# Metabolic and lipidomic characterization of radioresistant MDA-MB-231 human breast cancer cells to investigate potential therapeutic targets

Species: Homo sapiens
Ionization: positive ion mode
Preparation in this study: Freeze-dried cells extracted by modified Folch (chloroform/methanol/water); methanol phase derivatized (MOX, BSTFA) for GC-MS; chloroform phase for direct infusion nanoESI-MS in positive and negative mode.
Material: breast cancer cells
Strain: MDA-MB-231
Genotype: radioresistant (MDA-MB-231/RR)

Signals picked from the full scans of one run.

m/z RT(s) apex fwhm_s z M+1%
783.6 39 2.7e4 5 - -
782.3 39 2.4e4 4 - -
812.4 39 2.4e4 15 - -
1035.6 39 2.3e4 5 - -
533.1 39 2.3e4 3 - -
1060.8 39 2.2e4 2 - -
769.5 39 2.1e4 5 - -
631.6 39 2.1e4 1 - -
794.3 39 2.0e4 5 - -
730.6 39 1.8e4 4 - -
735.4 39 1.7e4 6 - -
774.0 39 1.7e4 2 - -
985.3 39 3.2e4 3 - -
840.6 39 2.2e4 3 - -
836.4 39 2.1e4 12 - -
577.5 39 2.1e4 2 - -
628.6 39 1.9e4 1 - -
1014.6 39 2.5e4 3 - -
596.8 39 2.4e4 2 - -
806.3 39 2.2e4 7 - -
532.6 39 2.2e4 2 - -
563.5 39 2.1e4 1 - -
1056.6 39 2.1e4 5 1 69
1071.9 39 1.9e4 5 - -
627.4 39 2.6e4 6 - -
830.8 39 2.5e4 3 1 83
1037.5 39 2.3e4 3 - -
624.4 39 2.0e4 2 - -
831.2 39 1.8e4 1 - -
842.3 39 1.8e4 2 - -
647.4 39 1.7e4 1 - -
693.2 39 1.7e4 5 - -
763.5 39 2.5e4 3 - -
1033.7 39 2.4e4 2 1 83
702.7 39 2.2e4 6 - -
612.4 39 2.2e4 1 - -
719.5 39 1.9e4 2 - -
703.2 39 1.9e4 1 - -
757.5 39 1.9e4 1 - -
1032.7 39 1.9e4 6 - -
642.1 39 1.9e4 3 - -
687.9 40 1.9e4 11 - -
687.4 40 1.7e4 1 - -
759.2 40 3.3e4 8 - -
798.8 40 2.9e4 5 - -
703.5 40 2.7e4 3 - -
895.2 40 2.5e4 5 - -
1040.5 40 1.8e4 2 - -
705.4 40 1.7e4 1 - -
759.9 40 2.8e4 1 - -
586.0 40 2.0e4 2 - -
1015.1 40 1.9e4 2 - -
838.7 40 1.7e4 1 - -
734.4 40 3.3e4 5 - -
790.3 40 3.2e4 5 - -
782.6 40 3.2e4 6 - -
590.7 40 2.2e4 2 - -
1033.1 40 2.2e4 1 - -
584.4 40 2.2e4 2 - -
763.0 40 2.2e4 2 - -
632.6 40 2.0e4 5 - -
707.4 40 2.0e4 2 - -
633.0 40 1.8e4 2 - -
764.5 40 1.7e4 3 - -
848.5 40 1.7e4 1 - -
827.2 40 1.7e4 1 - -
679.0 40 1.7e4 2 - -
986.2 40 2.7e4 10 1 62
822.1 40 2.5e4 5 - -
811.3 40 2.2e4 7 - -
742.6 40 2.2e4 1 - -
750.6 40 1.9e4 2 - -
745.5 40 1.9e4 1 - -
671.5 40 1.8e4 3 - -
601.3 40 1.7e4 1 - -
835.2 40 2.7e4 3 - -
796.5 40 2.6e4 15 - -
808.5 40 2.5e4 10 - -
777.1 40 2.3e4 11 - -
719.5 40 2.2e4 9 - -
480.6 40 2.0e4 3 - -
509.6 40 1.8e4 1 - -
550.7 40 1.8e4 3 - -
1033.5 40 1.8e4 5 - -
630.9 40 1.7e4 5 - -
1008.2 40 1.6e4 4 - -
563.4 40 3.4e4 1 - -
532.1 40 3.4e4 7 - -
623.0 40 2.6e4 3 - -
721.6 40 2.3e4 3 - -
485.0 40 2.0e4 6 - -
778.3 40 1.9e4 5 - -
704.6 40 1.9e4 1 - -
826.4 40 1.8e4 8 - -
626.9 40 3.4e4 12 - -
1038.2 40 2.7e4 11 - -
797.8 40 2.6e4 1 - -
590.9 40 2.5e4 4 - -
706.5 40 2.3e4 6 - -
565.0 40 2.2e4 5 - -
